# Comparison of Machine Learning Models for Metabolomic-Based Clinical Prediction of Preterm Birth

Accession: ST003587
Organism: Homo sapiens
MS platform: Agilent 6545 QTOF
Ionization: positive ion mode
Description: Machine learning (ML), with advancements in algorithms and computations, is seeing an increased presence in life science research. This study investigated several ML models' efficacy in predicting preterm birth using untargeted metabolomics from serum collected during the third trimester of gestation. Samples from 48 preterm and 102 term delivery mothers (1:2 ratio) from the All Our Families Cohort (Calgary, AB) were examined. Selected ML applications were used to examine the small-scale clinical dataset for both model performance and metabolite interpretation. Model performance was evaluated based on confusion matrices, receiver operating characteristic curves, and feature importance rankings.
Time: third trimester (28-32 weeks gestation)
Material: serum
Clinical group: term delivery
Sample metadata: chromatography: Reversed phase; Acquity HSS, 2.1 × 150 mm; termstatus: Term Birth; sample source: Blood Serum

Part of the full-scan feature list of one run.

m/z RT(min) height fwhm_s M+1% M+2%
164.106 1.71 1.0e3 9 - -
146.117 1.71 1.3e3 5 - -
98.025 1.71 8.3e2 5 - -
185.078 1.72 3.3e3 6 9 -
154.097 1.72 1.4e3 6 - -
152.068 1.72 5.0e3 12 - -
165.063 1.72 1.2e3 6 - -
162.036 1.74 2.0e3 7 - -
240.083 1.74 1.1e3 9 - -
226.143 1.74 8.7e2 10 - -
213.073 1.74 6.0e3 6 10 -
175.059 1.75 4.7e3 4 - -
237.034 1.75 2.6e3 4 - -
184.058 1.75 1.7e3 9 - -
166.048 1.75 9.1e2 9 - -
133.051 1.76 2.7e3 5 - -
72.937 1.76 2.3e3 71 - -
170.078 1.76 1.4e3 10 - -
327.094 1.76 9.1e2 8 - -
169.057 1.76 1.2e3 2 - -
107.541 1.76 1.1e3 5 - -
150.021 1.77 2.2e3 6 - -
219.053 1.77 1.8e3 5 - -
253.066 1.77 1.4e3 5 - -
277.094 1.77 9.5e2 5 - -
225.054 1.77 9.2e2 5 - -
275.047 1.77 4.0e3 4 8 -
395.058 1.77 3.7e3 4 11 -
184.028 1.77 2.7e3 6 - -
155.068 1.77 1.7e3 7 - -
227.052 1.77 1.5e3 11 - -
210.988 1.77 1.4e3 7 - -
87.028 1.77 1.2e3 5 - -
281.053 1.77 8.8e2 7 - -
343.033 1.78 9.1e2 4 - -
130.047 1.78 8.9e2 4 - -
131.001 1.79 5.0e3 8 - -
269.030 1.79 4.8e3 4 - -
247.048 1.79 4.1e3 5 8 -
361.076 1.79 2.4e3 6 15 -
97.991 1.79 2.3e3 6 - -
293.053 1.79 2.1e3 5 - -
69.033 1.79 1.8e3 6 - -
109.023 1.79 1.6e3 5 - -
56.964 1.79 1.5e3 6 - -
193.997 1.79 1.4e3 38 - -
164.920 1.79 1.3e3 6 - -
225.120 1.79 1.1e3 6 - -
262.013 1.79 1.1e3 4 - -
351.095 1.79 9.5e2 4 - -
233.059 1.79 8.5e2 5 - -
166.017 1.79 3.2e3 6 - -
190.045 1.79 2.2e3 8 16 -
69.515 1.79 9.0e2 7 - -
113.963 1.80 5.4e3 54 5 -
217.038 1.80 9.3e2 6 - -
339.095 1.80 8.7e2 5 - -
181.989 1.80 1.2e3 7 - -
303.035 1.80 1.1e3 10 - -
143.001 1.81 1.1e3 6 - -
299.106 1.82 1.6e3 5 16 -
169.025 1.82 8.6e2 6 - -
293.090 1.83 4.3e3 5 12 -
189.051 1.83 1.9e3 7 - -
252.038 1.83 9.7e2 6 - -
141.049 1.84 1.5e3 6 - -
89.059 1.84 1.3e3 7 - -
168.122 1.85 2.1e3 8 - -
143.067 1.88 3.9e3 7 - -
297.091 1.88 1.1e3 7 - -
255.083 1.88 1.9e3 10 - -
176.127 1.89 8.7e2 6 - -
259.078 1.90 4.6e3 8 10 -
293.146 1.90 2.3e3 6 - -
157.046 1.90 1.9e3 6 - -
284.111 1.90 1.9e3 17 19 -
137.998 1.90 1.7e3 5 - -
119.089 1.91 1.4e3 9 - -
223.105 1.92 4.4e3 7 11 -
275.109 1.92 3.4e3 8 - -
210.073 1.92 2.0e3 8 - -
171.020 1.92 6.3e3 6 5 -
202.107 1.92 1.3e3 6 - -
90.091 1.93 2.7e3 10 - -
196.094 1.93 1.0e3 6 - -
100.075 1.94 3.5e3 9 - -
149.037 1.94 1.9e3 6 - -
141.071 1.95 3.0e3 8 11 -
184.094 1.96 1.3e3 12 - -
303.104 1.96 1.1e3 11 - -
181.058 1.97 2.0e3 7 - -
182.079 1.97 1.4e3 9 - -
159.076 1.97 9.1e2 7 - -
245.062 1.97 8.3e2 6 - -
167.031 1.97 4.4e3 7 - -
139.033 1.97 2.3e3 7 - -
113.523 1.97 1.7e3 7 - -
162.057 1.97 8.8e2 6 - -
170.050 1.98 2.4e3 7 - -
172.133 1.98 1.8e3 7 - -
223.082 1.98 1.2e3 8 - -
145.035 1.98 1.2e3 36 - -
167.002 1.98 9.6e2 7 - -
204.123 1.98 3.2e3 7 12 -
273.093 1.99 1.5e3 11 - -
183.062 2.00 1.6e3 8 - -
418.191 2.00 3.5e3 7 20 -
247.072 2.00 1.2e3 7 - -
253.117 2.02 2.8e3 6 16 -
262.127 2.02 8.2e2 16 - -
239.077 2.03 2.5e3 7 - -
261.058 2.03 8.3e2 7 - -
83.085 2.04 1.4e3 5 - -
88.076 2.05 9.8e2 8 - -
201.073 2.07 1.5e3 33 - -
159.065 2.08 1.0e3 8 - -
90.008 2.09 8.3e2 27 - -
141.958 2.10 5.7e3 108 - -
68.993 2.10 5.0e3 112 - -
122.096 2.11 2.0e3 13 - -
294.153 2.11 2.6e3 5 14 -
158.026 2.11 1.0e3 4 - -
198.073 2.12 1.3e3 7 - -
158.003 2.15 2.2e3 140 - -
166.047 2.16 8.5e2 13 - -
168.063 2.16 3.9e3 7 - -
187.093 2.17 1.3e3 8 - -
227.052 2.18 2.4e3 6 - -
162.091 2.18 2.0e3 16 - -
191.079 2.18 1.4e3 8 - -
101.059 2.19 1.3e3 5 - -
172.074 2.19 9.7e2 7 - -
171.062 2.20 5.1e3 20 - -
99.044 2.21 4.5e3 7 - -
212.000 2.21 1.2e3 7 - -
232.087 2.21 9.0e2 8 - -
299.047 2.21 2.8e3 5 10 -
277.065 2.21 1.9e3 5 - -
136.028 2.21 1.1e3 6 - -
124.028 2.22 4.0e3 8 - -
247.048 2.22 2.9e3 7 - -
240.083 2.22 1.4e3 9 - -
98.518 2.23 2.0e3 8 - -
139.036 2.23 2.8e3 9 11 -
267.132 2.23 8.3e2 8 - -
204.122 2.24 1.6e3 7 - -
98.059 2.25 8.7e2 6 - -
106.004 2.27 9.2e2 44 - -
132.003 2.29 5.9e3 160 - -
214.076 2.29 1.1e3 10 - -
247.128 2.29 1.0e3 8 - -
89.507 2.30 6.5e3 112 - -
122.964 2.31 1.7e3 160 - -
182.985 2.33 1.6e3 83 - -
125.986 2.34 5.0e3 180 - -
152.068 2.34 1.7e3 16 - -
156.063 2.35 1.2e3 7 - -
127.038 2.36 1.4e3 8 - -
149.020 2.37 2.6e3 8 - -
104.008 2.37 1.0e3 97 - -
242.099 2.38 1.2e3 13 - -
130.086 2.41 5.2e3 10 9 -
111.091 2.41 2.5e3 5 - -
157.096 2.41 4.4e3 3 7 -
136.075 2.43 1.1e3 7 - -
61.007 2.43 1.1e3 34 - -
192.065 2.43 1.1e3 6 - -
188.127 2.43 8.5e2 12 - -
138.091 2.44 4.6e3 7 - -
229.104 2.44 8.8e2 14 - -
209.092 2.44 5.3e3 8 11 -
169.047 2.45 3.6e3 10 - -
202.143 2.45 3.3e3 7 15 -
163.034 2.45 2.5e3 5 - -
334.172 2.46 8.4e2 8 - -
211.105 2.46 1.1e3 10 - -
223.082 2.46 9.1e2 9 - -
275.109 2.48 2.9e3 20 10 -
187.094 2.49 5.6e3 7 - -
215.052 2.49 8.5e2 11 - -
181.058 2.49 8.5e2 8 - -
226.105 2.50 9.3e2 6 - -
105.070 2.51 1.5e3 7 - -
188.068 2.52 4.9e3 7 - -
283.164 2.52 2.0e3 8 - -
250.038 2.52 1.5e3 6 - -
118.065 2.52 1.4e3 7 - -
287.109 2.52 9.1e2 7 - -
77.038 2.53 4.0e3 8 - -
172.096 2.53 1.9e3 11 - -
119.073 2.53 1.6e3 7 - -
107.049 2.53 6.3e3 7 9 -
149.060 2.53 5.9e3 7 10 -
210.049 2.53 3.4e3 7 - -
93.070 2.53 2.2e3 7 - -
91.054 2.54 4.7e3 7 - -
282.118 2.54 2.7e3 4 15 -
102.046 2.54 2.3e3 7 - -
167.067 2.54 1.9e3 13 - -
273.093 2.54 9.3e2 8 - -
